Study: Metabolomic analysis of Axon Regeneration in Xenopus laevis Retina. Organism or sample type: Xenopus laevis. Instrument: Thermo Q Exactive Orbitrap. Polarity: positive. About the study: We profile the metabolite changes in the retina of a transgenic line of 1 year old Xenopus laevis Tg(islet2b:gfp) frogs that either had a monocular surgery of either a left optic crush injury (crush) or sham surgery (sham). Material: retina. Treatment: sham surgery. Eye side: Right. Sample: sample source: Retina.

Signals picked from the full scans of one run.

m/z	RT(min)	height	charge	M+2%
460.252	1.72	1.8e5	-	-
600.466	1.72	1.1e5	-	-
143.081	1.72	1.1e5	-	-
231.127	1.74	8.6e5	-	-
473.263	1.74	7.5e5	-	-
318.291	1.74	6.7e5	-	-
440.408	1.74	6.5e5	1	-
328.110	1.74	6.3e5	-	-
438.377	1.74	6.1e5	-	-
532.383	1.74	5.3e5	-	-
305.302	1.74	4.8e5	-	-
482.404	1.74	4.8e5	-	-
540.424	1.74	4.1e5	-	-
327.072	1.74	4.0e5	-	-
444.330	1.74	4.0e5	-	-
350.325	1.74	3.9e5	1	25
302.219	1.74	3.8e5	-	-
444.307	1.74	3.7e5	1	-
321.241	1.74	3.4e5	1	-
221.074	1.74	3.1e5	-	-
620.435	1.74	2.9e5	-	-
411.161	1.74	2.9e5	1	-
400.304	1.74	2.7e5	1	-
389.265	1.74	2.6e5	-	-
277.077	1.74	2.6e5	-	-
299.305	1.74	2.5e5	-	-
320.288	1.74	2.5e5	-	-
243.155	1.74	2.3e5	-	-
313.320	1.74	2.3e5	-	-
476.305	1.74	2.3e5	-	-
271.273	1.74	2.3e5	-	-
368.141	1.74	1.9e5	-	-
468.440	1.74	1.9e5	-	-
190.107	1.74	1.9e5	-	-
708.487	1.74	1.8e5	1	-
425.336	1.74	1.7e5	-	-
520.331	1.74	1.7e5	-	-
181.062	1.74	1.6e5	-	-
159.112	1.74	1.5e5	-	-
546.398	1.74	1.5e5	-	-
